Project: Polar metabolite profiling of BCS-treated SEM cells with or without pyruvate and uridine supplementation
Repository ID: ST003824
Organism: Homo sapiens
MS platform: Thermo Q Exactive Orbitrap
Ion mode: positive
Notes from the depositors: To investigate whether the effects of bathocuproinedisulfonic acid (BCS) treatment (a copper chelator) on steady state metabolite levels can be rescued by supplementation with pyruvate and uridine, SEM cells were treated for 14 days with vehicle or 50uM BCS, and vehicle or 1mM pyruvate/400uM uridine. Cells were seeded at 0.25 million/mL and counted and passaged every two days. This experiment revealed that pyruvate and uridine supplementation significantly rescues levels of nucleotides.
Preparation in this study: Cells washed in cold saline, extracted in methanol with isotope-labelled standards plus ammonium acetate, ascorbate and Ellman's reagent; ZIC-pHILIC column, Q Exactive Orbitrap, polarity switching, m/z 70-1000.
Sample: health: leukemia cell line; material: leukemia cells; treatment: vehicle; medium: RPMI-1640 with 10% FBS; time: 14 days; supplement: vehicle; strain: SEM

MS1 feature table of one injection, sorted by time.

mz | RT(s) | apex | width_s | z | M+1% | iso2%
449.035 | 541 | 1.4e5 | 9 | - | - | -
358.055 | 541 | 1.3e5 | 13 | - | - | -
293.040 | 541 | 1.2e5 | 13 | - | - | -
245.065 | 541 | 1.1e5 | 10 | - | - | -
562.098 | 541 | 1.0e5 | 12 | - | - | -
132.029 | 541 | 6.4e4 | 6 | - | - | -
379.085 | 543 | 5.6e5 | 31 | - | - | -
338.340 | 543 | 5.4e5 | 19 | 1 | 24 | -
177.032 | 543 | 2.8e5 | 10 | - | - | -
203.066 | 543 | 2.7e5 | 21 | - | - | -
215.065 | 543 | 2.2e5 | 18 | - | - | -
350.070 | 543 | 2.0e5 | 15 | - | - | -
253.032 | 543 | 1.5e5 | 10 | - | - | -
195.052 | 543 | 1.4e5 | 10 | - | - | -
307.064 | 543 | 1.3e5 | 12 | - | - | -
367.147 | 543 | 6.1e4 | 9 | - | - | -
156.029 | 544 | 5.7e5 | 19 | - | - | -
278.086 | 544 | 4.3e5 | 19 | - | - | -
200.024 | 544 | 4.3e5 | 31 | - | - | -
206.065 | 544 | 4.0e5 | 34 | - | - | -
386.090 | 544 | 2.9e5 | 28 | - | - | -
128.034 | 544 | 2.6e5 | 18 | - | - | -
218.065 | 544 | 2.5e5 | 19 | - | - | -
115.039 | 544 | 2.4e5 | 19 | - | - | -
500.054 | 544 | 2.0e5 | 16 | - | - | -
476.068 | 544 | 1.9e5 | 10 | - | - | -
366.064 | 544 | 1.7e5 | 10 | - | - | -
310.038 | 544 | 1.7e5 | 15 | - | - | -
158.044 | 544 | 1.1e5 | 18 | - | - | -
178.070 | 544 | 1.1e5 | 16 | - | - | -
417.065 | 544 | 9.4e4 | 12 | - | - | -
140.034 | 544 | 7.8e4 | 9 | - | - | -
351.054 | 546 | 3.2e5 | 18 | - | - | -
272.042 | 546 | 2.3e5 | 28 | - | - | -
362.019 | 546 | 1.7e5 | 13 | - | - | -
536.164 | 546 | 1.2e5 | 110 | - | - | -
437.089 | 546 | 1.1e5 | 10 | - | - | -
182.044 | 546 | 8.2e4 | 7 | - | - | -
118.049 | 546 | 7.8e4 | 13 | - | - | -
367.095 | 546 | 7.6e4 | 6 | - | - | -
256.020 | 546 | 7.1e4 | 15 | - | - | -
72.080 | 547 | 5.6e5 | 7 | - | - | -
92.016 | 547 | 3.2e5 | 10 | - | - | -
97.028 | 547 | 3.2e5 | 12 | - | - | -
375.051 | 547 | 2.9e5 | 32 | - | - | -
214.995 | 547 | 2.9e5 | 24 | - | - | -
348.992 | 547 | 2.0e5 | 15 | - | - | -
370.095 | 547 | 1.1e5 | 22 | - | - | -
233.112 | 547 | 1.1e5 | 21 | - | - | -
342.100 | 547 | 7.8e4 | 10 | - | - | -
139.018 | 547 | 6.9e4 | 30 | - | - | -
168.011 | 549 | 2.2e5 | 27 | - | - | -
374.128 | 549 | 1.3e5 | 10 | - | - | -
274.103 | 549 | 1.0e5 | 43 | - | - | -
428.081 | 549 | 9.1e4 | 21 | - | - | -
260.075 | 549 | 7.7e4 | 12 | - | - | -
152.056 | 549 | 7.3e4 | 15 | - | - | -
303.080 | 549 | 5.6e4 | 6 | - | - | -
146.092 | 550 | 5.7e5 | 13 | - | - | -
258.053 | 550 | 1.6e5 | 34 | - | - | -
575.027 | 550 | 1.2e5 | 18 | - | - | -
415.006 | 550 | 9.7e4 | 43 | - | - | -
203.035 | 550 | 8.4e4 | 13 | - | - | -
294.044 | 550 | 7.9e4 | 12 | - | - | -
419.108 | 550 | 7.8e4 | 12 | - | - | -
738.128 | 552 | 1.8e5 | 22 | - | - | -
130.040 | 552 | 1.7e5 | 18 | - | - | -
570.071 | 552 | 1.6e5 | 26 | - | - | -
182.057 | 552 | 1.6e5 | 9 | - | - | -
365.080 | 552 | 1.1e5 | 28 | - | - | -
118.122 | 552 | 8.5e4 | 12 | - | - | -
143.154 | 552 | 6.4e4 | 10 | - | - | -
232.081 | 553 | 4.3e5 | 10 | - | - | -
395.024 | 553 | 4.1e5 | 24 | - | - | -
85.051 | 553 | 2.4e5 | 10 | - | - | -
412.087 | 553 | 2.0e5 | 34 | - | - | -
112.039 | 553 | 2.0e5 | 28 | - | - | -
593.038 | 553 | 1.9e5 | 21 | - | - | -
270.053 | 553 | 1.7e5 | 34 | - | - | -
248.034 | 553 | 1.6e5 | 15 | - | - | -
588.083 | 553 | 1.6e5 | 19 | - | - | -
111.055 | 553 | 1.1e5 | 228 | - | - | -
364.054 | 555 | 5.3e5 | 10 | 2 | 28 | -
430.062 | 555 | 4.6e5 | 25 | - | - | -
158.153 | 555 | 4.6e5 | 18 | - | - | -
413.035 | 555 | 4.0e5 | 24 | - | - | -
391.046 | 555 | 2.3e5 | 26 | - | - | -
380.086 | 555 | 1.4e5 | 32 | - | - | -
154.049 | 555 | 1.4e5 | 28 | - | - | -
553.048 | 555 | 1.3e5 | 6 | - | - | -
75.031 | 555 | 1.1e5 | 7 | - | - | -
258.071 | 556 | 2.7e5 | 12 | - | - | -
276.039 | 556 | 2.3e5 | 19 | - | - | -
744.086 | 556 | 1.9e5 | 21 | - | - | -
507.125 | 556 | 1.8e5 | 12 | - | - | -
220.081 | 556 | 1.7e5 | 10 | - | - | -
199.180 | 556 | 1.6e5 | 246 | - | - | -
248.076 | 556 | 1.2e5 | 16 | - | - | -
102.127 | 558 | 4.5e5 | 12 | - | - | -
130.042 | 558 | 4.1e5 | 19 | - | - | -
